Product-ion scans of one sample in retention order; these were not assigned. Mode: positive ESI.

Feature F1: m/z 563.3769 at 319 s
162.048 ; intensité 49 | 242.178 ; intensité 82 | 260.142 ; intensité 78 | 298.917 ; intensité 81 | 313.960 ; intensité 91 | 322.985 ; intensité 53 | 325.071 ; intensité 58 | 330.047 ; intensité 57 |
330.972 ; intensité 70 | 332.942 ; intensité 61 | 341.970 ; intensité 53 | 348.962 ; intensité 90 | 360.979 ; intensité 71 | 361.153 ; intensité 67 | 378.980 ; intensité 54 | 381.290 ; intensité 50 |
394.382 ; intensité 83 | 399.054 ; intensité 66 | 406.002 ; intensité 87 | 419.047 ; intensité 64 | 429.068 ; intensité 53 | 440.909 ; intensité 56 | 473.010 ; intensité 53 | 480.986 ; intensité 81 |
494.893 ; intensité 53 | 525.550 ; intensité 69 | 546.244 ; intensité 58 | 563.375 ; intensité 999

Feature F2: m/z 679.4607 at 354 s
131.000 ; intensité 135 | 151.002 ; intensité 100 | 173.066 ; intensité 98 | 175.035 ; intensité 103 | 224.046 ; intensité 120 | 247.078 ; intensité 92 | 341.044 ; intensité 75 | 353.046 ; intensité 62 |
370.920 ; intensité 84 | 400.962 ; intensité 64 | 411.456 ; intensité 80 | 462.921 ; intensité 62 | 465.509 ; intensité 79 | 473.971 ; intensité 61 | 475.200 ; intensité 66 | 502.515 ; intensité 108 |
506.288 ; intensité 92 | 506.319 ; intensité 74 | 507.572 ; intensité 85 | 511.967 ; intensité 64 | 523.910 ; intensité 66 | 540.004 ; intensité 71 | 597.056 ; intensité 92 | 608.246 ; intensité 72 |
615.687 ; intensité 72 | 673.652 ; intensité 87 | 677.222 ; intensité 80 | 679.460 ; intensité 999

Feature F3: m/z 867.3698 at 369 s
80.947 ; intensité 55 | 115.959 ; intensité 52 | 132.998 ; intensité 49 | 154.002 ; intensité 42 | 383.109 ; intensité 47 | 425.054 ; intensité 46 | 437.192 ; intensité 134 | 453.168 ; intensité 999 |
453.974 ; intensité 48 | 454.168 ; intensité 267 | 455.168 ; intensité 119 | 505.492 ; intensité 43 | 509.320 ; intensité 54 | 695.953 ; intensité 42 | 735.707 ; intensité 41 | 808.977 ; intensité 42

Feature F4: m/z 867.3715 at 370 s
140.068 ; intensité 77 | 162.048 ; intensité 114 | 210.960 ; intensité 86 | 259.028 ; intensité 103 | 279.015 ; intensité 71 | 372.146 ; intensité 75 | 378.207 ; intensité 71 | 412.800 ; intensité 105 |
437.193 ; intensité 121 | 453.005 ; intensité 92 | 453.170 ; intensité 999 | 454.174 ; intensité 409 | 455.172 ; intensité 247 | 456.898 ; intensité 84 | 465.028 ; intensité 103 | 513.065 ; intensité 121 |
545.097 ; intensité 79 | 591.928 ; intensité 106 | 603.920 ; intensité 95 | 617.923 ; intensité 75 | 638.114 ; intensité 71 | 644.079 ; intensité 73 | 753.091 ; intensité 71 | 754.024 ; intensité 84 |
775.226 ; intensité 81 | 775.956 ; intensité 84 | 817.840 ; intensité 77 | 846.986 ; intensité 92

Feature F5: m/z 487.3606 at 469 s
103.034 ; intensité 89 | 131.004 ; intensité 108 | 134.996 ; intensité 71 | 158.017 ; intensité 93 | 166.981 ; intensité 100 | 167.986 ; intensité 80 | 176.063 ; intensité 121 | 217.108 ; intensité 87 |
236.883 ; intensité 123 | 242.088 ; intensité 104 | 251.936 ; intensité 106 | 261.121 ; intensité 89 | 263.846 ; intensité 84 | 277.940 ; intensité 85 | 283.172 ; intensité 84 | 294.991 ; intensité 111 |
302.129 ; intensité 84 | 302.903 ; intensité 78 | 330.050 ; intensité 91 | 333.737 ; intensité 104 | 342.956 ; intensité 87 | 344.219 ; intensité 119 | 369.856 ; intensité 115 | 372.157 ; intensité 98 |
399.209 ; intensité 72 | 423.977 ; intensité 82 | 484.143 ; intensité 91 | 487.359 ; intensité 999

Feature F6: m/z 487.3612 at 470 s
151.090 ; intensité 72 | 164.911 ; intensité 106 | 176.063 ; intensité 67 | 193.081 ; intensité 61 | 202.115 ; intensité 66 | 300.273 ; intensité 114 | 317.804 ; intensité 52 | 323.164 ; intensité 61 |
330.300 ; intensité 42 | 333.828 ; intensité 82 | 334.886 ; intensité 87 | 371.156 ; intensité 79 | 371.182 ; intensité 75 | 382.277 ; intensité 94 | 393.171 ; intensité 87 | 401.891 ; intensité 61 |
409.305 ; intensité 94 | 414.267 ; intensité 63 | 415.255 ; intensité 52 | 435.239 ; intensité 66 | 487.363 ; intensité 999

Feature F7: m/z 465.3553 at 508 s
53.038 ; intensité 84 | 123.120 ; intensité 84 | 175.036 ; intensité 66 | 239.147 ; intensité 45 | 267.111 ; intensité 57 | 279.235 ; intensité 66 | 302.194 ; intensité 45 | 313.143 ; intensité 63 |
321.689 ; intensité 35 | 334.003 ; intensité 50 | 353.224 ; intensité 81 | 354.224 ; intensité 59 | 355.066 ; intensité 71 | 356.090 ; intensité 42 | 356.187 ; intensité 56 | 389.392 ; intensité 68 |
396.849 ; intensité 56 | 397.103 ; intensité 74 | 422.428 ; intensité 56 | 427.185 ; intensité 65 | 436.168 ; intensité 95 | 449.197 ; intensité 60 | 459.485 ; intensité 36 | 462.982 ; intensité 45 |
463.012 ; intensité 35 | 463.174 ; intensité 51 | 463.281 ; intensité 57 | 465.354 ; intensité 999

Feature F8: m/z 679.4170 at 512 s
129.100 ; intensité 47 | 134.018 ; intensité 44 | 141.127 ; intensité 40 | 242.999 ; intensité 40 | 267.121 ; intensité 123 | 292.239 ; intensité 50 | 295.182 ; intensité 47 | 302.806 ; intensité 49 |
314.961 ; intensité 40 | 324.184 ; intensité 57 | 353.267 ; intensité 54 | 379.252 ; intensité 46 | 399.972 ; intensité 43 | 405.337 ; intensité 45 | 440.100 ; intensité 41 | 441.219 ; intensité 44 |
469.196 ; intensité 51 | 495.272 ; intensité 69 | 508.285 ; intensité 43 | 530.983 ; intensité 44 | 535.095 ; intensité 44 | 537.328 ; intensité 41 | 542.992 ; intensité 55 | 596.177 ; intensité 51 |
607.401 ; intensité 54 | 663.453 ; intensité 47 | 672.240 ; intensité 58 | 679.420 ; intensité 999

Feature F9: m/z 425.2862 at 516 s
80.947 ; intensité 38 | 84.079 ; intensité 69 | 85.084 ; intensité 37 | 93.090 ; intensité 47 | 146.094 ; intensité 35 | 161.144 ; intensité 35 | 165.089 ; intensité 35 | 171.141 ; intensité 28 |
174.126 ; intensité 40 | 184.884 ; intensité 40 | 219.016 ; intensité 41 | 230.984 ; intensité 20 | 232.910 ; intensité 41 | 270.321 ; intensité 59 | 271.260 ; intensité 40 | 281.164 ; intensité 23 |
299.253 ; intensité 33 | 300.028 ; intensité 24 | 303.751 ; intensité 20 | 316.971 ; intensité 35 | 327.275 ; intensité 40 | 342.315 ; intensité 35 | 357.941 ; intensité 35 | 366.351 ; intensité 40 |
371.168 ; intensité 34 | 409.872 ; intensité 30 | 423.191 ; intensité 25 | 425.286 ; intensité 999

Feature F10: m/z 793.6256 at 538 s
108.043 ; intensité 79 | 122.017 ; intensité 73 | 132.101 ; intensité 78 | 138.055 ; intensité 78 | 180.105 ; intensité 80 | 181.137 ; intensité 67 | 194.215 ; intensité 84 | 206.117 ; intensité 74 |
206.147 ; intensité 289 | 207.062 ; intensité 70 | 220.165 ; intensité 153 | 221.173 ; intensité 500 | 222.182 ; intensité 146 | 236.161 ; intensité 342 | 237.160 ; intensité 108 | 248.160 ; intensité 113 |
250.177 ; intensité 999 | 251.181 ; intensité 107 | 253.161 ; intensité 86 | 259.025 ; intensité 75 | 266.172 ; intensité 224 | 267.062 ; intensité 72 | 362.303 ; intensité 182 | 363.305 ; intensité 122 |
384.764 ; intensité 82 | 408.308 ; intensité 166 | 409.300 ; intensité 73 | 442.041 ; intensité 81

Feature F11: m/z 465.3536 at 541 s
90.979 ; intensité 122 | 134.995 ; intensité 67 | 140.068 ; intensité 70 | 157.089 ; intensité 70 | 173.094 ; intensité 100 | 181.975 ; intensité 49 | 199.127 ; intensité 99 | 270.314 ; intensité 69 |
304.864 ; intensité 88 | 306.209 ; intensité 63 | 311.091 ; intensité 109 | 315.200 ; intensité 57 | 351.128 ; intensité 58 | 351.177 ; intensité 61 | 353.225 ; intensité 103 | 354.219 ; intensité 39 |
366.179 ; intensité 49 | 399.216 ; intensité 61 | 422.292 ; intensité 55 | 423.269 ; intensité 55 | 441.201 ; intensité 102 | 458.666 ; intensité 57 | 463.319 ; intensité 48 | 463.370 ; intensité 52 |
465.354 ; intensité 999

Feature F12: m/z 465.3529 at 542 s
71.946 ; intensité 44 | 163.146 ; intensité 123 | 176.065 ; intensité 84 | 190.117 ; intensité 79 | 204.055 ; intensité 86 | 207.025 ; intensité 67 | 211.098 ; intensité 62 | 229.982 ; intensité 99 |
242.846 ; intensité 81 | 250.153 ; intensité 145 | 269.210 ; intensité 83 | 353.231 ; intensité 72 | 355.080 ; intensité 59 | 360.322 ; intensité 69 | 371.241 ; intensité 59 | 411.112 ; intensité 62 |
446.277 ; intensité 39 | 458.228 ; intensité 44 | 463.293 ; intensité 74 | 463.336 ; intensité 96 | 465.356 ; intensité 999

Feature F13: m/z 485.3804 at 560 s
120.001 ; intensité 128 | 172.006 ; intensité 120 | 175.033 ; intensité 56 | 176.060 ; intensité 68 | 184.887 ; intensité 130 | 201.144 ; intensité 118 | 205.068 ; intensité 81 | 242.853 ; intensité 126 |
259.137 ; intensité 99 | 352.796 ; intensité 75 | 369.237 ; intensité 93 | 390.169 ; intensité 89 | 409.281 ; intensité 74 | 483.370 ; intensité 120 | 483.400 ; intensité 79 | 485.379 ; intensité 999

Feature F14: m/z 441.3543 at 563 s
80.949 ; intensité 126 | 84.081 ; intensité 129 | 141.054 ; intensité 139 | 149.139 ; intensité 88 | 162.905 ; intensité 71 | 167.023 ; intensité 71 | 186.110 ; intensité 114 | 189.009 ; intensité 94 |
200.865 ; intensité 58 | 217.169 ; intensité 109 | 253.102 ; intensité 75 | 253.140 ; intensité 112 | 277.103 ; intensité 96 | 279.085 ; intensité 84 | 284.089 ; intensité 75 | 295.218 ; intensité 69 |
299.264 ; intensité 47 | 301.114 ; intensité 101 | 354.175 ; intensité 60 | 375.143 ; intensité 73 | 383.323 ; intensité 56 | 387.194 ; intensité 58 | 399.229 ; intensité 73 | 401.292 ; intensité 79 |
434.269 ; intensité 101 | 439.329 ; intensité 97 | 441.351 ; intensité 999

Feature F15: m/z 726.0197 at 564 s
115.074 ; intensité 151 | 117.090 ; intensité 260 | 117.107 ; intensité 133 | 175.137 ; intensité 147 | 215.147 ; intensité 296 | 216.148 ; intensité 149 | 229.145 ; intensité 137 | 233.175 ; intensité 265 |
234.183 ; intensité 135 | 255.158 ; intensité 140 | 262.196 ; intensité 196 | 278.833 ; intensité 166 | 282.192 ; intensité 135 | 291.214 ; intensité 187 | 304.979 ; intensité 137 | 354.894 ; intensité 163 |
389.247 ; intensité 156 | 447.294 ; intensité 142 | 475.123 ; intensité 137 | 519.040 ; intensité 163 | 582.534 ; intensité 137 | 617.716 ; intensité 135 | 664.541 ; intensité 133 | 677.457 ; intensité 173 |
685.436 ; intensité 999 | 685.525 ; intensité 251 | 686.439 ; intensité 563 | 687.438 ; intensité 308

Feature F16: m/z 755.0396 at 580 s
90.878 ; intensité 338 | 117.092 ; intensité 999 | 140.066 ; intensité 308 | 142.125 ; intensité 288 | 159.131 ; intensité 288 | 168.008 ; intensité 262 | 175.129 ; intensité 474 | 186.122 ; intensité 278 |
211.051 ; intensité 278 | 215.146 ; intensité 863 | 216.142 ; intensité 348 | 233.171 ; intensité 348 | 244.158 ; intensité 424 | 259.110 ; intensité 282 | 273.174 ; intensité 308 | 291.205 ; intensité 444 |
293.227 ; intensité 303 | 341.160 ; intensité 308 | 371.242 ; intensité 272 | 445.323 ; intensité 272 | 484.409 ; intensité 358 | 488.306 ; intensité 272 | 494.971 ; intensité 267 | 546.386 ; intensité 313 |
563.503 ; intensité 298 | 716.033 ; intensité 293 | 752.456 ; intensité 272 | 755.043 ; intensité 293

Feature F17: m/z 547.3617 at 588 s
119.151 ; intensité 94 | 157.083 ; intensité 999 | 157.112 ; intensité 139 | 158.084 ; intensité 245 | 158.155 ; intensité 92 | 172.008 ; intensité 90 | 175.033 ; intensité 105 | 176.065 ; intensité 105 |
189.014 ; intensité 194 | 216.921 ; intensité 117 | 263.169 ; intensité 105 | 264.163 ; intensité 90 | 280.066 ; intensité 90 | 302.141 ; intensité 175 | 311.117 ; intensité 96 | 338.234 ; intensité 90 |
352.807 ; intensité 92 | 393.392 ; intensité 90 | 410.988 ; intensité 117 | 413.263 ; intensité 692 | 413.328 ; intensité 96 | 414.270 ; intensité 303 | 418.210 ; intensité 149 | 420.232 ; intensité 107 |
431.266 ; intensité 102 | 463.187 ; intensité 120 | 545.348 ; intensité 102 | 545.455 ; intensité 120

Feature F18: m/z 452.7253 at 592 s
132.994 ; intensité 107 | 162.048 ; intensité 84 | 173.092 ; intensité 100 | 184.894 ; intensité 104 | 189.014 ; intensité 231 | 190.022 ; intensité 74 | 197.024 ; intensité 76 | 199.139 ; intensité 66 |
225.130 ; intensité 86 | 271.263 ; intensité 70 | 271.319 ; intensité 92 | 281.078 ; intensité 70 | 284.223 ; intensité 74 | 301.140 ; intensité 410 | 302.144 ; intensité 172 | 311.204 ; intensité 104 |
316.975 ; intensité 90 | 394.200 ; intensité 88 | 407.321 ; intensité 102 | 410.347 ; intensité 68 | 413.266 ; intensité 999 | 414.269 ; intensité 387 | 415.271 ; intensité 100 | 416.897 ; intensité 102 |
416.986 ; intensité 72 | 439.900 ; intensité 84 | 450.343 ; intensité 88 | 451.213 ; intensité 92

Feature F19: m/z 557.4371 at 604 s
87.046 ; intensité 100 | 90.981 ; intensité 88 | 149.025 ; intensité 61 | 182.891 ; intensité 54 | 184.886 ; intensité 64 | 201.124 ; intensité 67 | 226.951 ; intensité 57 | 242.850 ; intensité 71 |
304.671 ; intensité 82 | 325.939 ; intensité 60 | 329.235 ; intensité 57 | 350.891 ; intensité 59 | 357.242 ; intensité 60 | 363.295 ; intensité 52 | 366.770 ; intensité 56 | 375.201 ; intensité 56 |
389.161 ; intensité 68 | 409.249 ; intensité 53 | 494.982 ; intensité 52 | 503.390 ; intensité 58 | 504.202 ; intensité 53 | 534.135 ; intensité 54 | 537.356 ; intensité 52 | 538.610 ; intensité 61 |
540.896 ; intensité 71 | 554.879 ; intensité 53 | 555.862 ; intensité 53 | 557.438 ; intensité 999

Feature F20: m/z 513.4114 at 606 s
87.040 ; intensité 44 | 91.087 ; intensité 46 | 102.094 ; intensité 36 | 137.133 ; intensité 35 | 138.901 ; intensité 35 | 145.103 ; intensité 35 | 168.112 ; intensité 53 | 169.098 ; intensité 31 |
172.146 ; intensité 33 | 175.035 ; intensité 38 | 176.036 ; intensité 39 | 177.064 ; intensité 40 | 186.899 ; intensité 31 | 195.117 ; intensité 29 | 216.920 ; intensité 30 | 240.239 ; intensité 35 |
247.797 ; intensité 37 | 256.264 ; intensité 38 | 283.265 ; intensité 32 | 287.170 ; intensité 41 | 344.754 ; intensité 46 | 405.169 ; intensité 34 | 424.989 ; intensité 48 | 448.413 ; intensité 35 |
469.312 ; intensité 34 | 511.395 ; intensité 32 | 511.467 ; intensité 29 | 513.410 ; intensité 999

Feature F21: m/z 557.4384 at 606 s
80.951 ; intensité 105 | 131.086 ; intensité 126 | 133.083 ; intensité 122 | 135.016 ; intensité 111 | 170.120 ; intensité 89 | 176.070 ; intensité 144 | 184.888 ; intensité 89 | 199.133 ; intensité 101 |
218.078 ; intensité 124 | 226.041 ; intensité 117 | 231.102 ; intensité 157 | 231.132 ; intensité 95 | 251.132 ; intensité 99 | 253.152 ; intensité 113 | 255.158 ; intensité 105 | 284.810 ; intensité 84 |
290.034 ; intensité 109 | 311.306 ; intensité 105 | 334.297 ; intensité 107 | 397.273 ; intensité 91 | 445.223 ; intensité 82 | 457.280 ; intensité 84 | 460.213 ; intensité 89 | 493.346 ; intensité 128 |
553.998 ; intensité 97 | 555.354 ; intensité 134 | 555.441 ; intensité 82 | 557.435 ; intensité 999

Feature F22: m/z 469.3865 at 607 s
89.040 ; intensité 33 | 111.046 ; intensité 30 | 184.886 ; intensité 32 | 195.092 ; intensité 28 | 230.251 ; intensité 24 | 237.851 ; intensité 19 | 239.236 ; intensité 25 | 298.021 ; intensité 22 |
301.207 ; intensité 18 | 336.806 ; intensité 38 | 346.781 ; intensité 20 | 386.186 ; intensité 26 | 402.126 ; intensité 23 | 425.289 ; intensité 25 | 431.366 ; intensité 27 | 435.098 ; intensité 29 |
443.385 ; intensité 25 | 453.006 ; intensité 31 | 466.011 ; intensité 23 | 466.269 ; intensité 21 | 466.356 ; intensité 41 | 466.526 ; intensité 47 | 466.561 ; intensité 22 | 466.831 ; intensité 20 |
467.248 ; intensité 23 | 467.325 ; intensité 22 | 467.368 ; intensité 35 | 469.386 ; intensité 999

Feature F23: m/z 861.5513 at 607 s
118.088 ; intensité 151 | 328.676 ; intensité 130 | 382.153 ; intensité 147 | 415.175 ; intensité 945 | 416.180 ; intensité 208 | 471.237 ; intensité 999 | 472.239 ; intensité 543 | 473.238 ; intensité 132 |
482.793 ; intensité 145 | 494.380 ; intensité 136 | 527.299 ; intensité 984 | 528.308 ; intensité 450 | 529.308 ; intensité 136 | 563.229 ; intensité 225 | 563.831 ; intensité 149 | 581.238 ; intensité 653 |
582.236 ; intensité 246 | 609.095 ; intensité 143 | 619.295 ; intensité 238 | 620.293 ; intensité 147 | 637.295 ; intensité 322 | 675.358 ; intensité 164 | 675.481 ; intensité 149 | 676.349 ; intensité 234 |
731.409 ; intensité 658 | 749.417 ; intensité 145 | 781.282 ; intensité 141 | 845.535 ; intensité 234

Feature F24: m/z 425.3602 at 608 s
112.121 ; intensité 72 | 148.975 ; intensité 80 | 162.051 ; intensité 56 | 180.979 ; intensité 43 | 184.885 ; intensité 60 | 190.971 ; intensité 53 | 242.850 ; intensité 37 | 295.213 ; intensité 57 |
296.222 ; intensité 66 | 297.160 ; intensité 47 | 343.125 ; intensité 32 | 367.246 ; intensité 44 | 369.260 ; intensité 76 | 381.256 ; intensité 47 | 385.249 ; intensité 40 | 401.206 ; intensité 53 |
408.486 ; intensité 44 | 425.362 ; intensité 999

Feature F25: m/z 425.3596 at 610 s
135.130 ; intensité 82 | 158.961 ; intensité 65 | 177.088 ; intensité 75 | 184.889 ; intensité 170 | 195.067 ; intensité 62 | 202.899 ; intensité 52 | 223.092 ; intensité 87 | 264.163 ; intensité 69 |
296.033 ; intensité 38 | 361.440 ; intensité 70 | 391.359 ; intensité 79 | 403.250 ; intensité 49 | 423.769 ; intensité 56 | 425.358 ; intensité 999

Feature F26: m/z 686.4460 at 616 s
87.046 ; intensité 655 | 115.071 ; intensité 344 | 117.092 ; intensité 655 | 118.085 ; intensité 387 | 157.099 ; intensité 344 | 162.046 ; intensité 328 | 182.985 ; intensité 355 | 208.903 ; intensité 322 |
215.141 ; intensité 376 | 235.154 ; intensité 317 | 251.099 ; intensité 328 | 294.162 ; intensité 317 | 316.212 ; intensité 425 | 359.255 ; intensité 344 | 378.334 ; intensité 328 | 382.211 ; intensité 322 |
424.727 ; intensité 387 | 444.712 ; intensité 349 | 446.718 ; intensité 322 | 470.342 ; intensité 425 | 525.810 ; intensité 339 | 535.067 ; intensité 339 | 585.397 ; intensité 371 | 605.460 ; intensité 355 |
630.833 ; intensité 333 | 683.440 ; intensité 360 | 683.484 ; intensité 462 | 686.445 ; intensité 999

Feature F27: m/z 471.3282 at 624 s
97.026 ; intensité 86 | 107.967 ; intensité 121 | 116.055 ; intensité 139 | 144.935 ; intensité 146 | 147.076 ; intensité 121 | 151.073 ; intensité 128 | 171.003 ; intensité 90 | 172.117 ; intensité 271 |
184.006 ; intensité 101 | 184.972 ; intensité 97 | 198.911 ; intensité 86 | 213.009 ; intensité 104 | 213.087 ; intensité 135 | 250.996 ; intensité 90 | 279.078 ; intensité 108 | 279.155 ; intensité 146 |
293.082 ; intensité 137 | 301.894 ; intensité 115 | 339.126 ; intensité 88 | 371.172 ; intensité 88 | 385.182 ; intensité 123 | 428.311 ; intensité 97 | 431.332 ; intensité 117 | 432.183 ; intensité 99 |
444.230 ; intensité 143 | 454.411 ; intensité 95 | 469.311 ; intensité 97 | 471.325 ; intensité 999

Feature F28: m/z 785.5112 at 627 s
81.031 ; intensité 165 | 87.044 ; intensité 259 | 132.108 ; intensité 125 | 148.127 ; intensité 143 | 159.139 ; intensité 147 | 175.128 ; intensité 127 | 200.119 ; intensité 158 | 201.133 ; intensité 125 |
229.145 ; intensité 140 | 233.169 ; intensité 136 | 258.226 ; intensité 149 | 261.175 ; intensité 223 | 279.172 ; intensité 129 | 284.803 ; intensité 125 | 311.015 ; intensité 129 | 316.199 ; intensité 140 |
320.215 ; intensité 216 | 407.173 ; intensité 158 | 417.246 ; intensité 140 | 461.183 ; intensité 125 | 476.424 ; intensité 132 | 553.400 ; intensité 140 | 684.746 ; intensité 134 | 700.998 ; intensité 176 |
705.506 ; intensité 192 | 732.439 ; intensité 170 | 783.731 ; intensité 138 | 785.516 ; intensité 999

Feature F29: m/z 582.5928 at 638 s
103.042 ; intensité 137 | 132.984 ; intensité 122 | 175.017 ; intensité 126 | 177.069 ; intensité 109 | 201.135 ; intensité 122 | 216.113 ; intensité 140 | 216.926 ; intensité 170 | 219.054 ; intensité 113 |
254.241 ; intensité 113 | 256.261 ; intensité 161 | 263.165 ; intensité 126 | 273.846 ; intensité 131 | 281.297 ; intensité 454 | 282.277 ; intensité 999 | 282.330 ; intensité 146 | 284.809 ; intensité 118 |
298.181 ; intensité 116 | 299.304 ; intensité 480 | 300.302 ; intensité 303 | 300.834 ; intensité 124 | 301.317 ; intensité 111 | 363.237 ; intensité 118 | 411.205 ; intensité 131 | 417.363 ; intensité 120 |
421.814 ; intensité 113 | 537.532 ; intensité 222 | 538.542 ; intensité 188 | 541.371 ; intensité 120

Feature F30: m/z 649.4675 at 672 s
87.974 ; intensité 131 | 132.989 ; intensité 113 | 145.079 ; intensité 135 | 197.085 ; intensité 119 | 213.075 ; intensité 295 | 214.081 ; intensité 209 | 216.096 ; intensité 133 | 222.947 ; intensité 119 |
226.951 ; intensité 127 | 243.942 ; intensité 133 | 258.153 ; intensité 115 | 286.144 ; intensité 205 | 357.987 ; intensité 117 | 360.218 ; intensité 113 | 383.262 ; intensité 111 | 439.368 ; intensité 115 |
441.863 ; intensité 121 | 445.187 ; intensité 115 | 448.254 ; intensité 125 | 458.336 ; intensité 133 | 458.949 ; intensité 123 | 478.327 ; intensité 115 | 535.328 ; intensité 181 | 589.441 ; intensité 165 |
646.408 ; intensité 125 | 646.940 ; intensité 149 | 647.444 ; intensité 814 | 649.465 ; intensité 999

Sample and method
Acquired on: maXis
Run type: blank
Study: CF Strains Todd Hewitt Agar
